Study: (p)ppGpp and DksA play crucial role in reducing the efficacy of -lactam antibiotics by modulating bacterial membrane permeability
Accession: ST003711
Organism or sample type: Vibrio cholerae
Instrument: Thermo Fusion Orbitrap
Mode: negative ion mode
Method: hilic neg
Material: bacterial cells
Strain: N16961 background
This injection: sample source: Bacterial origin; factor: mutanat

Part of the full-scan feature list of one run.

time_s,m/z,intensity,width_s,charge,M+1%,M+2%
586,161.945,5.8e3,165,-,-,-
588,135.031,8.3e3,28,-,-,-
588,191.108,6.9e3,383,-,-,-
589,334.838,1.0e4,278,-,-,-
591,143.071,4.1e4,97,1,10,-
591,115.040,4.0e4,11,-,-,-
591,448.847,8.5e3,170,-,-,-
591,93.009,7.9e3,80,-,-,-
591,662.767,6.2e3,149,-,-,-
591,236.971,5.8e3,161,-,-,-
591,164.021,5.7e3,145,-,-,-
591,139.051,5.2e3,101,-,-,-
591,470.790,5.2e3,115,-,-,-
593,134.047,3.4e4,44,-,-,-
593,83.025,3.3e4,278,-,-,-
593,325.184,2.5e4,319,1,26,-
593,428.857,7.5e3,223,-,-,-
593,213.186,5.9e3,213,-,-,-
593,346.928,4.9e3,42,-,-,-
593,638.723,4.9e3,34,-,-,-
595,311.169,3.2e4,379,-,-,-
595,330.815,8.9e3,184,-,-,-
595,85.029,5.7e3,158,-,-,-
595,132.020,5.4e3,126,-,-,-
597,127.001,3.9e4,53,-,-,-
597,320.804,5.1e3,41,-,-,-
597,99.020,4.9e3,90,-,-,-
598,158.970,3.5e4,140,-,-,-
598,392.797,5.6e3,120,-,-,-
598,167.071,5.2e3,34,-,-,-
598,352.213,4.8e3,12,-,-,-
600,272.838,6.8e3,355,-,-,-
600,446.763,5.5e3,51,-,-,-
602,96.960,6.2e3,99,-,-,-
602,144.066,6.1e3,62,-,-,-
602,326.111,5.4e3,64,-,-,-
604,234.158,7.9e3,154,-,-,-
605,624.746,6.7e3,158,-,-,-
605,418.326,6.1e3,225,-,-,-
605,420.251,5.6e3,25,-,-,-
605,312.849,5.6e3,209,-,-,-
605,530.792,5.1e3,27,-,-,-
605,120.057,4.9e3,128,-,-,-
607,134.036,6.5e3,43,-,-,-
611,406.949,5.3e3,97,-,-,-
612,622.750,5.5e3,44,-,-,-
612,134.865,5.3e3,37,-,-,-
612,640.720,5.1e3,57,-,-,-
612,556.887,5.0e3,53,-,-,-
614,378.865,5.5e3,101,-,-,-
614,522.780,5.4e3,172,-,-,-
614,151.051,5.1e3,310,-,-,-
618,296.919,5.0e3,18,-,-,-
620,630.820,5.5e3,76,-,-,-
620,238.801,5.5e3,25,-,-,-
620,412.957,5.1e3,106,-,-,-
621,134.047,3.4e4,30,-,-,-
621,116.959,8.9e3,425,-,-,-
621,180.840,7.1e3,14,-,-,-
621,420.721,6.0e3,108,-,-,-
623,134.944,6.8e3,30,-,-,-
625,115.040,4.0e4,23,-,-,-
625,129.056,3.7e4,25,-,-,-
625,474.222,5.9e3,241,-,-,-
625,514.818,5.0e3,67,-,-,-
627,111.045,5.9e3,48,-,-,-
627,158.090,5.3e3,66,-,-,-
628,180.840,8.7e3,149,-,-,-
628,159.992,6.2e3,23,-,-,-
630,466.870,1.3e4,243,-,-,-
630,118.952,5.1e3,18,-,-,-
632,155.046,4.9e3,18,-,-,-
636,144.111,3.2e4,396,-,-,-
636,540.746,7.3e3,124,-,-,-
636,444.823,6.7e3,37,-,-,-
636,648.791,5.7e3,81,-,-,-
636,154.947,5.0e3,78,-,-,-
637,297.153,1.6e4,400,-,-,-
641,183.103,8.1e3,42,-,-,-
641,492.856,5.5e3,152,-,-,-
641,135.895,4.9e3,89,-,-,-
643,604.783,5.3e3,83,-,-,-
644,134.047,3.1e4,7,-,-,-
644,129.019,5.5e3,53,-,-,-
646,221.067,6.3e3,245,-,-,-
646,588.751,5.7e3,76,-,-,-
646,99.045,4.8e3,174,-,-,-
648,220.887,6.0e3,35,-,-,-
650,564.790,1.1e4,230,-,-,-
650,622.750,5.3e3,98,-,-,-
651,408.771,8.4e3,12,-,-,-
653,280.888,7.5e3,211,-,-,-
655,506.805,6.8e3,200,-,-,-
660,134.047,2.9e4,16,-,-,-
660,215.010,8.8e3,133,-,-,-
660,140.035,5.5e3,280,-,-,-
660,202.960,5.4e3,73,-,-,-
660,574.840,4.9e3,23,-,-,-
662,566.788,8.1e3,131,-,-,-
662,524.771,7.4e3,32,-,-,-
662,320.747,5.8e3,264,-,-,-
664,98.967,4.7e4,14,-,-,-
666,115.040,4.0e4,41,-,-,-
666,526.769,8.9e3,69,-,-,-
667,110.899,4.0e4,7,-,-,-
669,157.994,5.4e4,764,-,-,-
669,490.915,8.7e3,23,-,-,-
669,135.031,6.9e3,57,-,-,-
669,177.092,4.9e3,229,-,-,-
671,410.769,5.7e3,76,-,-,-
673,640.720,5.4e3,25,-,-,-
673,426.801,4.8e3,59,-,-,-
674,127.001,3.7e4,46,-,-,-
674,134.944,5.7e3,35,-,-,-
674,163.076,4.8e3,36,-,-,-
676,98.967,5.1e4,19,-,-,-
678,134.047,3.2e4,19,-,-,-
680,228.848,1.1e4,314,-,-,-
682,506.748,5.0e3,145,-,-,-
682,532.842,5.0e3,27,-,-,-
683,394.859,1.5e4,499,-,-,-
685,648.791,4.8e3,133,-,-,-
687,468.810,1.2e4,439,-,-,-
689,458.910,5.3e3,142,-,-,-
690,588.835,8.2e3,135,-,-,-
692,116.972,5.5e4,27,-,-,-
692,213.150,7.8e3,170,-,-,-
692,476.863,5.4e3,12,-,-,-
692,238.801,5.4e3,110,-,-,-
694,295.907,5.2e3,50,-,-,-
694,348.786,5.0e3,147,-,-,-
694,120.928,4.9e3,64,-,-,-
696,162.940,6.5e3,36,-,-,-
697,134.047,3.1e4,20,-,-,-
699,134.944,5.5e3,20,-,-,-
701,120.057,5.9e3,108,-,-,-
703,171.874,6.9e3,142,-,-,-
705,80.917,5.0e3,48,-,-,-
706,127.001,4.0e4,29,-,-,-
706,158.970,3.2e4,484,-,-,-
706,135.031,7.0e3,28,-,-,-
706,354.820,5.0e3,89,-,-,-
710,75.009,2.8e4,268,-,-,-
712,116.972,5.3e4,16,-,-,-
712,134.047,3.4e4,28,-,-,-
712,524.771,7.3e3,25,-,-,-
712,412.883,5.0e3,20,-,-,-
714,624.746,5.7e3,53,-,-,-
715,296.901,1.3e4,681,-,-,-
715,420.721,5.8e3,163,-,-,-
717,116.972,5.0e4,16,-,-,-
717,514.819,5.1e3,105,-,-,-
717,312.927,4.9e3,101,-,-,-
719,128.035,1.7e4,462,-,-,-
719,136.923,6.1e3,37,-,-,-
721,418.326,5.6e3,232,-,-,-
721,141.030,5.1e3,46,-,-,-
721,265.148,5.1e3,27,-,-,-
726,173.082,6.5e3,32,-,-,-
730,174.992,3.3e4,246,-,-,-
730,215.033,5.1e3,131,-,-,-
730,402.756,5.1e3,21,-,-,-
731,129.056,4.4e4,119,-,-,-
731,94.030,5.4e3,76,-,-,-
733,134.047,3.4e4,25,-,-,-
733,270.216,6.2e3,57,-,-,-
733,134.944,5.0e3,12,-,-,-
733,130.957,5.0e3,543,-,-,-
735,115.040,4.1e4,89,-,-,-
735,372.813,5.9e3,105,-,-,-
737,482.844,9.7e3,167,-,-,-
737,400.758,6.3e3,363,-,-,-
737,426.801,5.9e3,28,-,-,-
737,418.724,4.8e3,41,-,-,-
740,123.902,1.2e4,269,-,-,-
740,566.770,6.0e3,298,-,-,-
740,375.249,5.0e3,75,-,-,-
742,662.767,7.9e3,27,-,-,-
742,372.831,5.1e3,179,-,-,-
744,116.972,5.4e4,37,-,-,-
744,322.744,5.5e3,176,-,-,-
747,223.082,7.3e3,91,-,-,-
747,136.941,5.2e3,115,-,-,-
749,326.188,5.1e3,51,-,-,-
751,274.854,5.1e3,25,-,-,-
753,125.900,5.4e3,25,-,-,-
753,522.780,5.4e3,57,-,-,-
758,74.025,1.2e4,589,-,-,-
758,107.025,7.9e3,73,-,-,-
758,122.036,6.8e3,255,-,-,-
758,670.838,5.5e3,285,-,-,-
760,134.047,3.5e4,34,-,-,-
760,408.771,6.5e3,160,-,-,-
761,202.029,5.3e3,168,-,-,-
763,368.836,3.0e4,762,-,-,-
763,125.900,5.4e3,18,-,-,-
763,534.848,4.9e3,16,-,-,-
763,664.765,4.9e3,59,-,-,-
765,265.148,4.9e3,50,-,-,-
765,622.750,4.9e3,35,-,-,-
767,604.782,5.0e3,12,-,-,-
769,640.720,5.0e3,83,-,-,-
770,139.051,6.0e3,85,-,-,-
772,492.837,7.0e3,66,-,-,-
774,370.833,1.9e4,783,-,-,-
774,136.051,7.6e3,18,-,-,-
776,75.009,3.4e4,30,-,-,-
776,492.856,5.1e3,41,-,-,-
777,466.813,1.6e4,552,-,-,-
779,115.040,3.9e4,12,-,-,-
779,202.960,6.0e3,92,-,-,-
779,378.904,5.0e3,165,-,-,-
779,514.818,4.8e3,53,-,-,-
783,83.025,3.7e4,58,-,-,-
784,127.001,3.7e4,76,-,-,-
784,158.912,1.7e4,399,-,-,-
784,378.886,5.0e3,45,-,-,-
786,129.056,4.0e4,45,-,-,-
788,392.880,2.9e4,721,-,-,-
788,134.944,7.6e3,29,-,-,-
788,227.165,5.4e3,78,-,-,-
788,290.936,4.9e3,131,-,-,-
790,506.889,8.0e3,120,-,-,-
792,352.868,5.3e3,393,-,-,-
792,622.750,4.9e3,168,-,-,-
795,115.040,4.1e4,18,-,-,-
795,83.025,3.5e4,9,-,-,-
795,123.020,5.4e3,259,-,-,-
795,143.991,5.2e3,179,-,-,-
797,212.874,5.2e3,52,-,-,-
797,178.062,4.9e3,46,-,-,-
801,326.111,6.0e3,115,-,-,-
801,199.098,5.4e3,103,-,-,-
802,134.047,3.1e4,18,-,-,-
804,157.087,4.3e4,485,-,-,-
804,194.956,5.5e3,219,-,-,-
808,134.036,5.7e3,99,-,-,-
810,115.040,4.4e4,39,-,-,-
810,306.853,5.1e3,154,-,-,-
810,161.945,4.8e3,37,-,-,-
811,127.001,3.5e4,19,-,-,-
811,137.035,1.5e4,652,-,-,-
811,113.024,1.1e4,619,-,-,-
811,588.752,5.5e3,29,-,-,-
815,171.103,3.9e4,260,-,-,-
815,274.854,5.2e3,78,-,-,-
815,352.919,5.0e3,96,-,-,-
817,180.840,7.3e3,112,-,-,-
818,116.972,4.7e4,7,-,-,-
818,75.009,3.5e4,18,-,-,-
818,380.889,5.7e3,37,-,-,-
822,130.051,6.5e3,39,-,-,-
822,108.021,5.0e3,23,-,-,-
824,534.848,4.9e3,96,-,-,-
825,116.972,5.3e4,7,-,-,-
825,127.001,3.8e4,111,-,-,-
827,444.823,7.5e3,80,-,-,-
829,167.071,5.2e3,78,-,-,-
831,129.056,4.1e4,44,-,-,-
831,111.009,5.0e3,393,-,-,-
832,98.025,2.8e4,18,-,-,-
832,272.914,4.9e3,196,-,-,-
834,143.071,4.2e4,199,-,-,-
834,169.087,6.3e3,59,-,-,-
836,98.967,5.3e4,334,-,-,-
836,83.025,3.8e4,35,-,-,-
836,386.865,1.0e4,411,-,-,-
838,546.824,5.5e3,19,-,-,-
838,436.753,4.9e3,28,-,-,-
841,88.004,7.7e3,39,-,-,-
843,142.051,8.5e3,131,-,-,-
843,298.881,5.1e3,16,-,-,-
843,336.778,5.0e3,65,-,-,-
854,474.222,5.3e3,14,-,-,-
854,173.082,5.0e3,176,-,-,-
855,241.181,6.2e3,139,-,-,-
855,143.978,5.2e3,273,-,-,-
855,158.090,5.0e3,189,-,-,-
857,145.050,7.5e3,198,-,-,-
857,588.751,5.6e3,67,-,-,-
857,330.898,5.6e3,111,-,-,-
859,129.056,3.8e4,16,-,-,-
864,135.031,6.6e3,49,-,-,-
866,232.837,5.6e3,183,-,-,-
868,213.186,5.3e3,67,-,-,-
869,115.040,3.9e4,12,-,-,-
869,121.039,6.5e3,278,-,-,-
869,150.948,5.8e3,168,-,-,-
871,134.047,3.3e4,67,-,-,-
871,173.118,7.4e3,35,-,-,-
871,272.970,5.9e3,193,-,-,-
873,138.031,4.8e3,32,-,-,-
880,378.886,5.3e3,34,-,-,-
882,99.020,6.4e3,336,-,-,-
882,113.061,5.8e3,16,-,-,-
884,83.025,3.5e4,27,-,-,-
885,110.025,8.3e3,161,-,-,-
889,134.047,3.4e4,55,-,-,-
889,135.031,6.2e3,44,-,-,-
889,99.045,4.9e3,44,-,-,-
892,108.020,5.6e3,396,-,-,-
896,82.030,5.2e3,90,-,-,-
898,438.868,5.0e3,35,-,-,-
900,312.933,6.8e3,136,-,-,-
900,176.981,6.3e3,300,-,-,-
901,360.932,5.4e3,46,-,-,-
901,120.928,5.4e3,53,-,-,-
901,96.960,5.1e3,143,-,-,-
901,141.030,5.0e3,254,-,-,-
901,486.890,4.8e3,28,-,-,-
903,123.028,9.0e3,157,-,-,-
903,646.794,7.6e3,37,-,-,-
903,134.036,5.5e3,102,-,-,-
903,94.030,5.2e3,150,-,-,-
905,129.030,4.8e3,138,-,-,-
907,152.046,6.2e3,241,-,-,-
907,271.228,4.8e3,85,-,-,-
908,98.025,3.6e4,64,-,-,-
914,114.056,5.1e3,199,-,-,-
914,157.051,4.8e3,287,-,-,-
915,572.860,1.1e4,39,-,-,-
917,484.842,6.3e3,115,-,-,-
917,474.222,5.0e3,18,-,-,-
924,91.003,1.2e4,723,-,-,-
926,126.019,4.9e3,12,-,-,-
928,163.040,7.5e3,12,-,-,-
928,290.936,6.0e3,264,-,-,-
931,201.026,5.2e4,417,-,-,-
931,78.959,5.2e3,16,-,-,-
931,352.997,5.0e3,33,-,-,-
933,288.887,1.2e4,617,-,-,-
933,146.046,5.9e3,39,-,-,-
935,234.976,1.3e4,698,-,-,-
937,83.025,4.0e4,139,-,-,-
937,312.927,5.6e3,47,-,-,-
937,378.905,4.9e3,23,-,-,-
938,394.878,9.9e3,553,-,-,-
940,624.746,5.2e3,48,-,-,-
940,211.134,5.0e3,171,-,-,-
942,141.056,6.7e3,12,-,-,-
942,144.066,6.5e3,125,-,-,-
942,426.878,6.3e3,18,-,-,-
944,127.001,3.7e4,67,-,-,-
944,134.047,3.5e4,7,-,-,-
944,254.968,1.8e4,776,-,-,-
944,291.028,8.5e3,102,-,-,-
945,522.779,4.9e3,101,-,-,-
949,199.134,1.1e4,172,-,-,-
949,388.913,8.0e3,203,-,-,-
951,191.108,5.2e3,93,-,-,-
951,78.959,4.8e3,32,-,-,-
952,330.898,5.2e3,119,-,-,-
954,352.945,1.0e4,319,-,-,-
954,530.792,5.1e3,18,-,-,-
956,171.103,4.3e4,188,-,-,-
956,127.076,6.4e3,18,-,-,-
956,187.010,6.2e3,97,-,-,-
958,129.056,4.3e4,101,-,-,-
958,215.033,5.2e3,21,-,-,-
960,187.098,8.5e3,92,-,-,-
961,352.919,4.9e3,67,-,-,-
963,372.831,5.4e3,222,-,-,-
967,134.047,3.3e4,47,-,-,-
967,134.944,6.1e3,49,-,-,-
967,135.031,5.4e3,24,-,-,-
967,257.240,5.4e3,104,-,-,-
967,435.270,5.3e3,72,-,-,-
968,75.009,4.6e4,150,-,-,-
972,129.056,4.4e4,26,1,9,-
972,112.040,6.1e3,125,-,-,-
972,640.720,5.1e3,14,-,-,-
972,232.976,4.8e3,137,-,-,-
974,115.040,4.3e4,121,-,-,-
974,622.750,5.8e3,61,-,-,-
974,123.009,5.6e3,319,-,-,-
974,378.865,5.6e3,46,-,-,-
974,492.856,5.4e3,134,-,-,-
975,75.009,4.4e4,7,-,-,-
975,218.006,1.0e4,409,-,-,-
977,139.051,5.1e3,185,-,-,-
979,490.857,1.3e4,670,-,-,-
980,102.019,1.2e4,427,-,-,-
980,387.276,6.1e3,321,-,-,-
980,111.045,5.0e3,148,-,-,-
982,143.071,4.2e4,202,-,-,-
982,157.087,3.7e4,63,-,-,-
982,159.103,9.6e3,482,-,-,-
982,236.971,6.1e3,40,-,-,-
984,378.904,4.9e3,105,-,-,-
987,326.111,5.4e3,190,-,-,-
991,129.019,5.4e3,96,-,-,-
993,132.982,1.2e4,450,-,-,-
994,124.040,1.5e4,507,-,-,-
994,141.092,5.2e3,126,-,-,-
998,116.972,5.0e4,14,-,-,-
1000,202.026,8.6e3,141,-,-,-
1002,114.019,1.7e4,406,-,-,-
1002,135.031,5.1e3,25,-,-,-
1003,314.980,1.2e4,275,-,-,-
1003,100.004,1.1e4,107,-,-,-
